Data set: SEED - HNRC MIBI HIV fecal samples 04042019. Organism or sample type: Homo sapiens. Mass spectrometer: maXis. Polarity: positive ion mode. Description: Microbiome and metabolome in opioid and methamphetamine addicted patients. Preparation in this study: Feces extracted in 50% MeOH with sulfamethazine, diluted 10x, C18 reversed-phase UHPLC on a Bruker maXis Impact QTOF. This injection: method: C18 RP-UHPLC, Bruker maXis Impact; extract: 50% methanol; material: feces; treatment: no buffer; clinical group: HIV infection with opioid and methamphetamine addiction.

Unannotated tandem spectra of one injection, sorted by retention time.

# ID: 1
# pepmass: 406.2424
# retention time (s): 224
peak_mz|RA
389.2367|0.05
387.2137|0.04
293.1864|0.04
281.1483|0.27
280.1467|1.00
260.1414|0.08
247.1830|0.07
243.1801|0.05
236.0831|0.04
220.1273|0.06
194.1142|0.04
184.1085|0.06
180.0992|0.06
172.9861|0.08
172.0023|0.10
156.0068|0.05
146.0912|0.04
144.0791|0.17
140.1021|0.07
138.0876|0.17
137.0561|0.05
126.0879|0.04
124.0975|0.16
120.0768|0.06
117.0680|0.33
106.0619|0.17
99.0566|0.07
80.0460|0.05

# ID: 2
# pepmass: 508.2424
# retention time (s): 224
peak_mz|RA
508.2444|0.02
390.2358|0.04
389.2358|0.48
281.1514|0.03
280.1468|1.00
272.0556|0.05
260.1411|0.03
252.1141|0.01
247.1893|0.03
224.0878|0.01
206.0772|0.01
180.0986|0.03
166.0841|0.01
137.0204|0.01
124.1087|0.08
124.0720|0.01
120.0771|0.01
117.0675|0.12
106.0609|0.07

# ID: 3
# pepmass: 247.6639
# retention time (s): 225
peak_mz|RA
206.1432|0.09
205.1410|0.82
190.1309|0.04
177.1098|0.05
163.1200|0.04
163.0947|0.09
149.1038|0.06
144.0785|0.32
138.0989|0.05
126.0994|0.19
125.1118|0.05
124.0978|1.00
124.0725|0.18
123.0961|0.03
122.0934|0.35
117.0667|0.32
115.0509|0.06
110.0935|0.08
108.0773|0.04
106.0627|0.05
99.0576|0.23
96.0780|0.06
96.0529|0.06
93.0669|0.08
91.0515|0.05
81.0671|0.03
80.0469|0.05
79.0518|0.09

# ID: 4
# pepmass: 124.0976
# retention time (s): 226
peak_mz|RA
122.0935|0.31
121.0740|0.03
120.0782|0.04
117.0530|0.02
112.0810|0.02
111.0744|0.35
110.0929|0.04
110.0684|1.00
109.0767|0.02
107.0560|0.03
105.0667|0.02
105.0416|0.07
97.0592|0.02
95.0488|0.04
94.0623|0.16
93.0671|0.16
92.0518|0.03
91.0515|0.32
85.0743|0.02
84.0517|0.03
81.0547|0.02
80.0464|0.09
79.0534|0.02
77.0359|0.16
68.0474|0.05
67.0524|0.03
65.0367|0.02

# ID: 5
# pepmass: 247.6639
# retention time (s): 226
peak_mz|RA
206.1441|0.10
205.1408|0.86
190.1302|0.05
177.1098|0.06
163.1201|0.04
163.0939|0.09
149.1039|0.05
144.0782|0.29
138.0986|0.04
126.0995|0.21
125.1116|0.04
124.0977|1.00
124.0727|0.19
123.0963|0.03
122.0933|0.35
118.0700|0.04
117.0667|0.34
115.0507|0.06
110.0929|0.07
108.0778|0.04
106.0627|0.05
99.0573|0.23
96.0779|0.07
96.0527|0.06
93.0672|0.08
91.0517|0.07
80.0476|0.04
79.0518|0.09

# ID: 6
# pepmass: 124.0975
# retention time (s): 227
peak_mz|RA
122.0934|0.36
122.0718|0.03
121.0711|0.03
120.0760|0.06
112.0783|0.05
111.0754|0.37
110.0683|1.00
109.0729|0.03
108.0748|0.03
108.0609|0.03
107.0583|0.03
106.0612|0.04
105.0399|0.12
96.0795|0.03
95.0698|0.04
94.0626|0.14
93.0671|0.40
91.0515|0.49
84.0526|0.09
83.0608|0.03
80.0465|0.15
77.0352|0.15
68.0528|0.04
65.0361|0.05

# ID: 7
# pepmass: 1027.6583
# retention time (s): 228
peak_mz|RA
516.3354|0.03
515.3332|0.18
514.3301|0.53
391.2421|0.03
390.2389|0.25
389.2357|1.00
281.1501|0.01
280.1471|0.08

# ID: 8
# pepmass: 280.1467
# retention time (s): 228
peak_mz|RA
280.1465|0.40
278.0793|0.01
260.1416|0.07
252.1198|0.01
247.1869|0.01
238.0710|0.02
188.1050|0.02
154.1222|0.02
144.0792|0.03
124.1083|0.08
124.0799|0.01
122.0922|0.02
120.0738|0.01
119.0635|0.03
118.0703|0.10
117.0668|1.00
116.0548|0.05
115.0511|0.29
107.0652|0.02
106.0625|0.34
99.0570|0.09
91.0509|0.05
84.0804|0.01

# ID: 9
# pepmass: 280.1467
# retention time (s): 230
peak_mz|RA
280.1465|0.33
260.1398|0.07
248.1912|0.02
247.1880|0.08
206.1451|0.03
205.1414|0.16
179.0670|0.02
161.0584|0.02
145.0828|0.02
144.0786|0.13
126.0993|0.08
125.1117|0.06
124.0982|1.00
124.0734|0.08
123.0953|0.02
122.0932|0.06
119.0632|0.07
118.0714|0.09
117.0671|0.97
116.0532|0.03
115.0506|0.18
110.0939|0.07
107.0647|0.02
106.0622|0.34
99.0579|0.37
96.0765|0.02
91.0512|0.06
79.0525|0.05

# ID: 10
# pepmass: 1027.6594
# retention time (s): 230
peak_mz|RA
516.3362|0.03
515.3333|0.17
514.3301|0.52
391.2426|0.03
390.2391|0.25
389.2357|1.00
281.1500|0.01
280.1470|0.08

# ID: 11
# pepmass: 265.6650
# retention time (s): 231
peak_mz|RA
263.1834|0.03
234.1736|0.05
233.1717|0.33
226.1557|0.05
222.1461|0.03
149.1034|0.04
144.0787|0.35
142.0939|0.17
136.1096|0.04
132.0941|1.00
126.0906|0.03
125.1124|0.07
124.1092|0.87
124.0812|0.21
123.0922|0.04
122.0931|0.23
119.0641|0.04
118.0697|0.04
117.0667|0.43
115.0520|0.09
110.0938|0.13
106.0629|0.05
99.0574|0.36
96.0784|0.07
93.0677|0.06
91.0519|0.07
81.0674|0.04
79.0516|0.07

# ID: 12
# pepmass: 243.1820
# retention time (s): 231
peak_mz|RA
205.1411|0.36
177.1124|0.05
163.0965|0.04
161.1002|0.03
154.1194|0.05
144.0803|0.04
138.1013|0.04
126.0994|0.03
125.1111|0.07
124.1085|1.00
122.0935|0.22
117.0692|0.04
114.0660|0.03
113.0800|0.04
111.0667|0.03
108.0760|0.03
96.0536|0.04
94.0641|0.06
93.0666|0.04
82.0617|0.04
80.0473|0.08
79.0529|0.04
70.0632|0.08

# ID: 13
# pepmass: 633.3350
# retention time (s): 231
peak_mz|RA
633.3331|1.00
631.3250|0.03
630.8282|0.05
630.3265|0.08
576.2500|0.01
525.2820|0.01
514.3342|0.01
482.2603|0.01
481.2591|0.02
437.2309|0.02
394.2036|0.01
393.2047|0.02
389.2321|0.02
386.1998|0.01
350.1772|0.01
349.1796|0.02
305.1526|0.02
287.1438|0.01
280.1467|0.02
261.1251|0.01
217.0999|0.01
180.1003|0.01
177.1100|0.01
166.0830|0.01
133.0817|0.04
120.0784|0.01
89.0572|0.03
87.0405|0.01

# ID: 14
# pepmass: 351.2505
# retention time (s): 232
peak_mz|RA
349.2088|0.06
291.1231|0.06
268.1311|0.05
250.1425|0.08
248.1895|0.05
247.1888|0.40
226.1552|0.16
226.0813|0.06
206.1492|0.11
205.1441|0.44
190.1179|0.05
178.0862|0.06
177.0940|0.05
164.0778|0.16
144.0768|0.08
136.0703|0.07
124.0981|0.15
118.0696|0.09
117.0676|1.00
115.0503|0.06

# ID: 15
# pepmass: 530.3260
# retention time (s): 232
peak_mz|RA
530.3241|0.02
528.2215|0.01
494.7693|0.01
494.2670|0.02
471.1327|0.02
410.2411|0.02
391.2367|0.02
390.2389|0.19
389.2351|0.76
303.1665|0.04
285.1934|0.06
281.1506|0.17
280.1464|1.00
268.1655|0.05
260.1412|0.02
252.1169|0.02
251.1826|0.01
251.1583|0.02
250.1571|0.06
217.1161|0.06
180.0976|0.12
154.1215|0.01
124.1085|0.06
124.0728|0.01
120.0772|0.03
117.0673|0.07
106.0630|0.04
86.0940|0.01

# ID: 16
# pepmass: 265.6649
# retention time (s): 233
peak_mz|RA
246.1441|0.04
243.1815|0.04
233.1704|0.30
226.1534|0.05
222.1409|0.09
175.0722|0.04
166.0461|0.08
165.0508|0.04
153.0388|0.07
149.1075|0.09
144.0789|0.22
142.0923|0.12
132.0934|1.00
127.0528|0.04
126.0906|0.04
125.1101|0.04
124.1084|0.50
124.0840|0.33
122.0944|0.04
118.0677|0.05
117.0673|0.33
115.0521|0.06
110.0924|0.08
106.0623|0.07
99.0581|0.28
95.0844|0.04
91.0493|0.05
79.0514|0.05

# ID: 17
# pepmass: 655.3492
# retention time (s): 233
peak_mz|RA
655.3461|1.00
653.8383|0.01
653.3389|0.04
652.8402|0.05
652.3383|0.11
528.2295|0.01
525.2794|0.01
503.2417|0.01
481.2605|0.02
437.2325|0.02
404.1557|0.01
393.2054|0.02
389.2336|0.01
349.1800|0.02
305.1524|0.02
261.1267|0.01
217.1026|0.01
180.0969|0.01
177.1102|0.01
173.0754|0.01
156.0732|0.01
133.0829|0.03
111.0416|0.01
89.0566|0.02

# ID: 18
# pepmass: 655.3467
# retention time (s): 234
peak_mz|RA
655.3460|1.00
653.8387|0.02
653.3351|0.06
652.8393|0.06
652.3397|0.08
569.3046|0.01
525.2831|0.01
481.2628|0.02
437.2319|0.03
393.2072|0.02
349.1794|0.01
305.1530|0.02
303.1664|0.01
261.1266|0.02
243.1196|0.01
239.1452|0.01
199.0940|0.02
180.0989|0.02
177.1093|0.03
155.0661|0.02
137.0553|0.01
134.0873|0.01
133.0827|0.07
131.0648|0.01
120.0780|0.01
111.0422|0.01
95.0480|0.01
89.0572|0.06

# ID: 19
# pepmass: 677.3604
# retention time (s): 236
peak_mz|RA
677.3586|1.00
675.8497|0.01
675.3574|0.03
674.8489|0.06
674.3489|0.09
599.3824|0.01
569.3107|0.01
565.2803|0.01
525.2827|0.02
482.2560|0.01
481.2584|0.03
438.2343|0.01
437.2325|0.03
393.2080|0.02
349.1784|0.02
331.1678|0.01
305.1548|0.01
303.1679|0.01
287.1453|0.01
284.1969|0.01
261.1265|0.01
217.1018|0.01
180.0999|0.01
177.1093|0.01
144.0738|0.01
137.0587|0.01
133.0831|0.04
89.0570|0.03

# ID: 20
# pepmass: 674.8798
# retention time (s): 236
peak_mz|RA
672.2398|0.13
525.2811|0.15
481.2585|0.44
437.2328|0.45
393.2024|0.38
392.1945|0.43
375.1963|0.15
349.1807|0.16
305.1562|0.17
303.1714|0.14
284.1971|0.18
261.1558|0.12
261.1258|0.22
241.0961|0.14
180.0983|0.16
177.1055|0.20
176.1028|0.14
175.0926|0.13
166.0847|0.18
156.0085|0.26
155.0657|0.25
137.0567|0.13
134.0896|0.14
133.0820|1.00
111.0424|0.12
95.0461|0.14
89.0568|0.79
87.0408|0.15

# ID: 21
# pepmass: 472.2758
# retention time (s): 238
peak_mz|RA
472.2750|0.57
470.2596|0.01
455.2675|0.03
454.2648|0.10
350.2070|0.03
349.2037|0.23
348.2000|1.00
347.1917|0.10
332.1983|0.02
331.1959|0.11
330.1891|0.23
329.1818|0.08
301.1510|0.01
287.1716|0.02
208.1127|0.02
207.1094|0.16
193.0932|0.01
180.0990|0.02
166.0823|0.03

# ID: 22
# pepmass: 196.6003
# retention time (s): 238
peak_mz|RA
185.0347|0.24
173.0327|0.05
158.0235|0.09
157.0136|0.06
156.0078|0.60
140.0101|0.06
129.0631|0.05
126.0464|0.13
125.0434|0.44
122.0602|0.05
117.0672|0.09
110.0563|0.12
109.0443|0.10
108.0418|1.00
105.0662|0.19
103.0509|0.14
94.0617|0.09
93.0545|0.68
92.0475|0.71
91.0515|0.64
80.0472|0.10
79.0530|0.08
77.0356|0.05
76.0276|0.05
68.0458|0.05
66.0446|0.06
66.0312|0.06
65.0366|0.15

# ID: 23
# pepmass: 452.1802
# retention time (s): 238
peak_mz|RA
450.3022|0.03
450.1876|0.03
408.1916|0.04
330.1382|0.03
279.1631|0.03
241.0958|0.14
236.1620|0.04
219.1544|0.03
218.1491|0.04
197.1255|0.03
180.0972|0.06
168.1015|0.03
166.1203|0.03
166.0814|0.03
162.0888|0.05
160.0726|0.03
158.0042|0.03
157.0110|0.05
156.0074|1.00
154.1195|0.03
145.0614|0.04
137.0567|0.03
136.0737|0.05
124.0711|0.04
120.0780|0.04
110.0675|0.05
108.0414|0.15
92.0474|0.07

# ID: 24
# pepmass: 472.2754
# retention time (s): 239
peak_mz|RA
472.2776|0.20
470.3029|0.02
469.3033|0.09
454.2650|0.04
424.3012|0.01
423.2997|0.01
349.2038|0.06
348.2001|0.29
347.1551|0.18
346.1237|0.05
331.1968|0.03
330.1903|0.08
329.1809|0.03
328.1158|0.02
302.1527|0.02
301.1508|0.16
207.1092|0.05
181.1014|0.09
180.0982|1.00
179.0913|0.01
168.0630|0.09
166.0831|0.03
157.0764|0.01
156.0720|0.01
138.0868|0.01
122.0572|0.03
110.0672|0.02
108.0412|0.02

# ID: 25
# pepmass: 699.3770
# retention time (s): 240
peak_mz|RA
699.3754|1.00
697.3716|0.04
697.3098|0.06
696.8688|0.04
696.3616|0.07
639.3564|0.05
618.3721|0.04
524.2350|0.05
437.2291|0.04
418.1757|0.04
392.1956|0.06
288.0477|0.08
245.1596|0.05
243.1715|0.05
221.1323|0.06
180.0977|0.05
177.1097|0.18
175.0914|0.06
168.0997|0.05
155.0686|0.08
142.0832|0.04
137.0564|0.05
133.0828|0.53
131.0661|0.05
124.0765|0.04
113.0570|0.04
89.0574|0.29
87.0417|0.04

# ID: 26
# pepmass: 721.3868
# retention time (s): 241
peak_mz|RA
721.3841|1.00
719.3856|0.09
719.2674|0.02
718.8793|0.07
718.3800|0.20
718.2571|0.04
658.3633|0.02
569.3127|0.02
525.2814|0.02
481.2549|0.03
474.2184|0.02
473.2123|0.02
437.2244|0.02
393.2029|0.02
349.1801|0.02
301.1520|0.02
287.1441|0.02
261.1247|0.01
243.1180|0.02
180.0982|0.02
177.1079|0.05
155.0654|0.02
137.0562|0.02
133.0833|0.13
131.0668|0.02
113.0559|0.01
89.0571|0.06
87.0409|0.02

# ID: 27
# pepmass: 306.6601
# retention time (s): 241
peak_mz|RA
268.1657|0.15
267.1548|0.04
266.1508|0.15
251.1584|0.22
250.1548|1.00
229.0580|0.06
211.0505|0.13
203.0810|0.09
195.0531|0.05
185.0704|0.16
172.0393|0.19
169.0757|0.04
156.0258|0.06
155.0258|0.22
154.0284|0.95
146.0928|0.07
138.0340|0.22
129.0663|0.11
126.0337|0.36
121.0811|0.04
120.0778|0.21
117.0666|0.28
115.0512|0.04
107.0457|0.14
105.0670|0.07
98.0029|0.41
91.0514|0.17
70.9918|0.06

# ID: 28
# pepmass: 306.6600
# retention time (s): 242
peak_mz|RA
268.1666|0.08
266.1480|0.06
251.1580|0.26
250.1551|1.00
229.0594|0.05
211.0506|0.08
203.0820|0.06
185.0701|0.14
180.0974|0.06
172.0387|0.25
159.1001|0.04
155.0264|0.24
154.1189|0.07
154.0288|0.86
146.0912|0.07
138.0337|0.05
131.0824|0.05
129.0667|0.12
126.0338|0.40
121.0806|0.06
120.0777|0.31
118.0701|0.06
117.0663|0.31
105.0663|0.12
99.0067|0.04
98.0032|0.47
91.0513|0.18
70.9916|0.04

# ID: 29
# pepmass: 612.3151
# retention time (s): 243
peak_mz|RA
491.2317|0.07
490.2246|0.23
411.2409|0.08
410.2390|0.30
392.2303|0.13
375.2014|0.13
366.1472|0.26
365.1425|1.00
343.1603|0.11
328.1279|0.30
325.1484|0.16
321.1547|0.09
313.1472|0.11
301.1371|0.16
300.1344|0.79
286.1939|0.12
285.1927|0.58
269.1694|0.10
268.1658|0.41
251.1561|0.16
250.1553|0.62
229.0609|0.61
203.0813|0.44
202.0799|0.08
185.0695|0.07
172.0384|0.11
155.0238|0.28
120.0779|0.10

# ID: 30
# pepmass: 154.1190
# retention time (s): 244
peak_mz|RA
154.1189|1.00
137.0923|0.01
119.0819|0.01
112.1087|0.02
109.0973|0.04
96.0866|0.02
95.0827|0.41
93.0653|0.04
91.0524|0.02
72.0400|0.01
67.0511|0.04
65.0356|0.01

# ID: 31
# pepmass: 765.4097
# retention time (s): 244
peak_mz|RA
765.4094|1.00
763.4125|0.04
762.9036|0.05
762.4027|0.09
762.3392|0.01
685.4062|0.01
613.3365|0.01
570.3053|0.02
569.3089|0.02
539.2792|0.02
525.2798|0.03
481.2523|0.02
437.2300|0.02
419.2266|0.01
393.2034|0.03
375.1931|0.01
349.1782|0.02
329.1455|0.02
261.1286|0.01
211.1411|0.02
183.1441|0.01
180.0983|0.03
177.1075|0.03
155.0675|0.02
137.0568|0.01
133.0824|0.10
89.0569|0.06
87.0422|0.02

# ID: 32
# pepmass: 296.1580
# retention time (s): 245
peak_mz|RA
286.1608|0.21
285.1556|1.00
284.1455|0.08
283.1393|0.21
271.1382|0.21
270.1318|0.17
269.1252|0.13
265.1270|0.08
239.1486|0.05
226.1418|0.13
225.1350|0.23
224.1283|0.06
212.1254|0.17
211.1202|0.43
210.1123|0.05
180.0973|0.13
166.0825|0.06
164.0673|0.39
162.0877|0.05
136.0719|0.29
126.0880|0.17
125.0792|0.20
124.0721|0.41
120.0776|0.08
110.0567|0.25
106.0624|0.06
96.0775|0.10
83.0824|0.11

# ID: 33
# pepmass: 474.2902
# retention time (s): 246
peak_mz|RA
474.2903|1.00
472.2768|0.01
457.2832|0.02
456.2788|0.08
350.2087|0.02
349.2073|0.11
348.1989|0.04
347.1554|0.02
333.2057|0.02
332.1999|0.23
331.1969|1.00
314.1912|0.04
313.1862|0.21
303.1663|0.02
288.1909|0.01
195.1064|0.01
194.1019|0.03
181.1029|0.01
180.0980|0.07
178.0817|0.02
168.0983|0.09
166.1199|0.01
162.1093|0.02
150.0874|0.02
126.0894|0.01

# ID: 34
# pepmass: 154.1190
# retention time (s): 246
peak_mz|RA
154.1192|1.00
119.0832|0.02
112.1088|0.04
109.0970|0.03
95.0825|0.35
93.0660|0.05
91.0508|0.02
72.0428|0.02
65.0386|0.01

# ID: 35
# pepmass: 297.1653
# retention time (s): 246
peak_mz|RA
286.1557|0.15
285.1554|1.00
284.1495|0.06
283.1410|0.21
271.1393|0.22
270.1304|0.16
269.1248|0.17
226.1388|0.10
225.1345|0.33
224.1279|0.09
213.1299|0.06
212.1243|0.13
211.1186|0.36
180.0992|0.16
166.0832|0.07
164.0669|0.32
162.0888|0.06
160.0736|0.05
136.0719|0.23
132.0784|0.05
126.0868|0.17
125.0808|0.10
124.0720|0.39
120.0783|0.07
110.0565|0.18
106.0620|0.06
96.0778|0.09
83.0830|0.12

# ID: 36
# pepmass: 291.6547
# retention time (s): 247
peak_mz|RA
268.1651|0.04
251.1582|0.13
250.1546|0.69
199.0498|0.02
182.0424|0.02
181.0393|0.32
160.1084|0.03
159.1011|0.02
158.0931|0.02
156.0438|0.02
155.0805|0.02
155.0597|0.03
146.0934|0.03
140.0293|0.04
139.0362|0.09
138.0337|1.00
131.0819|0.03
129.0663|0.11
120.0776|0.16
118.0701|0.02
117.0666|0.16
105.0665|0.06
103.0510|0.02
98.0030|0.04
92.0530|0.02
91.0516|0.18
72.0783|0.04
70.9926|0.04

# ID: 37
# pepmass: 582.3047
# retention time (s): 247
peak_mz|RA
582.3037|0.14
564.2919|0.04
411.2416|0.04
410.2383|0.13
392.2303|0.06
385.2621|0.09
384.2605|0.30
375.2011|0.07
367.2515|0.07
366.2490|0.14
298.1179|0.07
286.1950|0.12
285.1921|0.60
280.1062|0.03
270.1225|0.12
269.1685|0.09
268.1656|0.46
252.1651|0.05
251.1581|0.23
250.1551|1.00
247.1763|0.05
200.0519|0.04
199.0493|0.36
181.0392|0.16
156.0446|0.04
138.0337|0.06
120.0777|0.09
117.0668|0.03

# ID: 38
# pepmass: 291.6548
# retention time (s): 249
peak_mz|RA
268.1651|0.03
251.1580|0.10
250.1545|0.59
183.0340|0.02
182.0420|0.02
181.0387|0.27
166.0840|0.03
160.1105|0.02
156.0433|0.04
155.0789|0.03
155.0590|0.04
146.0918|0.04
145.0998|0.02
140.0296|0.03
139.0374|0.09
138.0337|1.00
131.0814|0.03
129.0660|0.12
120.0774|0.18
119.0707|0.02
117.0657|0.15
115.0491|0.03
105.0664|0.08
103.0514|0.02
98.0036|0.04
91.0517|0.14
72.0789|0.03
70.9920|0.03

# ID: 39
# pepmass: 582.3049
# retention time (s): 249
peak_mz|RA
582.3096|0.12
569.3044|0.16
562.2997|0.16
561.9586|0.18
525.2832|0.13
481.2556|0.17
437.2339|0.19
424.1846|0.21
410.2402|0.18
393.2039|0.17
384.2599|0.17
366.2486|0.17
285.1905|0.53
270.1256|0.13
268.1640|0.37
266.1512|0.16
261.1549|0.20
252.1656|0.10
251.1576|0.23
250.1556|1.00
199.0483|0.28
181.0394|0.14
180.0990|0.19
156.0072|0.34
146.0940|0.11
120.0765|0.13
113.0574|0.12
89.0573|0.10

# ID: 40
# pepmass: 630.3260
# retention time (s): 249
peak_mz|RA
628.3516|0.09
628.2366|0.10
605.9831|0.13
525.2515|0.09
442.2830|0.08
411.2415|0.19
410.2368|0.51
393.2303|0.10
392.2294|0.16
384.2592|0.14
375.1948|0.11
343.1657|0.09
285.1923|0.35
280.1659|0.10
269.1676|0.08
268.1643|0.26
252.1670|0.16
251.1568|0.22
250.1553|1.00
213.0656|0.25
185.0714|0.42
181.0972|0.11
180.0975|0.16
172.0387|0.23
157.0951|0.10
155.1147|0.11
120.0772|0.23
86.0951|0.08

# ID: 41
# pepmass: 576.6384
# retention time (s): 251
peak_mz|RA
576.6359|1.00
574.9654|0.19
574.6368|0.16
569.3072|0.12
525.2841|0.25
481.2503|0.10
452.0273|0.06
437.2342|0.14
424.1875|0.11
418.2174|0.06
417.2169|0.17
416.2121|0.09
406.1776|0.06
393.2053|0.15
349.1747|0.09
312.1735|0.22
311.1693|0.11
305.1512|0.09
295.1448|0.06
251.1582|0.18
250.1547|0.08
180.0992|0.15
166.0846|0.10
158.0936|0.06
156.0082|0.26
133.0810|0.12
120.0757|0.07
89.0572|0.09

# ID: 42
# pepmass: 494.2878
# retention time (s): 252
peak_mz|RA
494.2874|0.13
416.3383|0.04
415.3351|0.31
414.3318|1.00
398.3275|0.02
397.3244|0.15
396.3212|0.50

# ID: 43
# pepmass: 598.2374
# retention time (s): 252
peak_mz|RA
595.3376|0.08
470.2603|0.09
423.2052|0.10
422.1983|0.32
418.1722|0.10
416.1584|0.14
406.2025|0.10
392.1939|0.08
345.1758|0.06
264.1747|0.07
263.1711|0.35
261.1552|0.31
260.1465|0.14
259.1404|0.14
246.1644|0.10
245.1608|0.49
241.0956|0.07
202.1554|0.17
189.0991|0.08
172.0028|0.21
157.0113|0.07
156.0077|1.00
146.0918|0.08
131.0820|0.06
129.0659|0.13
120.0765|0.06
108.0413|0.14
84.0780|0.11

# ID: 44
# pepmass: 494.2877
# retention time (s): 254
peak_mz|RA
494.2872|0.12
492.2725|0.02
492.2045|0.28
416.3374|0.05
415.3347|0.34
414.3314|1.00
398.3330|0.10
397.3254|0.19
396.3208|0.50
374.2129|0.10
369.1416|0.03
368.1256|0.04
367.1185|0.14
344.1723|0.03
343.1563|0.03
324.1385|0.05
323.1321|0.04
313.1453|0.02
301.1481|0.03
268.1652|0.02
251.1072|0.04
183.1129|0.02
180.0990|0.07
172.0017|0.03
166.0835|0.05
126.0880|0.03
124.0725|0.03
120.0772|0.03

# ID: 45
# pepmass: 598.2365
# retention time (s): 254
peak_mz|RA
595.3441|0.08
470.2606|0.08
434.1696|0.05
409.2271|0.10
409.1906|0.05
408.1882|0.15
345.1720|0.06
264.1736|0.18
263.1708|1.00
261.1563|0.16
257.0912|0.10
246.1642|0.08
245.1615|0.25
241.0968|0.05
237.1931|0.08
220.1674|0.08
202.1533|0.18
189.0977|0.05
173.0053|0.04
172.0024|0.48
156.0073|0.33
146.0929|0.08
134.0928|0.05
133.0823|0.10
129.0522|0.05
124.0364|0.06
120.0778|0.04
108.0407|0.07

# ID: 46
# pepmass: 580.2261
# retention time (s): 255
peak_mz|RA
562.2181|0.05
425.1897|0.08
424.1847|0.32
423.2044|0.08
417.1614|0.07
416.1573|0.21
407.2080|0.18
406.2043|0.56
405.1978|0.06
277.1501|0.06
261.1540|0.13
260.1465|0.26
259.1391|0.22
250.1548|0.05
243.1452|0.07
241.0963|0.16
167.1142|0.06
158.0041|0.05
157.0098|0.08
156.0077|1.00
147.0624|0.07
146.0925|0.06
140.0133|0.14
129.0511|0.09
113.0567|0.22
108.0411|0.10
84.0780|0.28
69.0312|0.15

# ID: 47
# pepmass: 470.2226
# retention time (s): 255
peak_mz|RA
470.2185|0.01
348.1033|0.03
347.1460|0.03
347.0992|0.13
346.1433|0.26
345.1394|1.00
345.0698|0.02
343.1592|0.02
327.1290|0.02
317.1429|0.04
309.1242|0.02
301.1514|0.03
285.1275|0.02
284.1208|0.02
281.1280|0.02
267.1115|0.01
266.1120|0.02
226.1059|0.01
181.0989|0.01
180.0972|0.06
166.0830|0.02
166.0476|0.02
164.0663|0.03
156.0073|0.05
137.0555|0.01
133.0984|0.01
108.0419|0.03
89.0550|0.02

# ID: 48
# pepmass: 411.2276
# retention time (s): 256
peak_mz|RA
409.1917|0.03
404.1899|0.03
345.1708|0.18
344.1665|0.77
343.1602|1.00
286.1588|0.03
285.1568|0.10
283.1405|0.04
271.1397|0.05
250.1546|0.04
231.1283|0.03
230.1284|0.08
229.1258|0.43
225.1341|0.03
212.0986|0.08
211.1147|0.08
184.1027|0.20
180.0994|0.10
167.0828|0.03
166.0918|0.29
164.0663|0.09
154.1159|0.04
130.0367|0.03
124.0722|0.04
120.0781|0.05
116.0663|0.04
114.0630|0.19
70.0618|0.04

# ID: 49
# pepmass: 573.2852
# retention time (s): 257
peak_mz|RA
516.2599|0.14
499.2618|0.05
498.2546|0.14
418.1972|0.30
417.1958|0.99
410.2364|0.15
399.1861|0.08
382.1595|0.10
353.1818|0.05
312.1733|0.13
311.1706|0.59
294.1441|0.16
285.1895|0.09
276.1343|0.17
268.1650|0.08
252.0809|0.07
251.1583|0.19
250.1546|1.00
233.1276|0.11
164.0674|0.05
157.0938|0.05
146.0573|0.08
129.0987|0.12
129.0662|0.08
120.0774|0.32
117.0662|0.17
91.0516|0.06
72.0781|0.05

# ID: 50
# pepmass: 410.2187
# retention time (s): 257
peak_mz|RA
410.2158|0.02
404.1870|0.02
345.1718|0.06
344.1667|0.30
343.1604|1.00
286.1534|0.02
285.1550|0.04
283.1414|0.02
230.1165|0.02
229.1256|0.27
228.1158|0.03
212.0968|0.03
211.1154|0.03
194.0905|0.02
184.1041|0.09
181.0951|0.02
180.0978|0.06
172.0037|0.02
168.0996|0.02
166.0930|0.19
164.0664|0.05
154.1225|0.02
136.0715|0.03
126.0875|0.02
124.0738|0.02
116.0688|0.06
114.0637|0.09
70.0617|0.02

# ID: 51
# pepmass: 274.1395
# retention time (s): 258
peak_mz|RA
274.1395|0.20
190.0535|0.08
189.0506|1.00
172.0457|0.03
171.0396|0.18
162.0609|0.03
161.0560|0.25
152.1028|0.13
151.0957|0.07
148.0466|0.02
147.0406|0.23
144.0518|0.04
143.0453|0.13
134.0629|0.04
133.0612|0.16
131.0444|0.02
123.0407|0.24
119.0456|0.04
116.0544|0.02
115.0509|0.15
112.0717|0.04
106.0687|0.02
105.0680|0.04
105.0178|0.02
91.0502|0.02
84.0776|0.02
69.0675|0.02
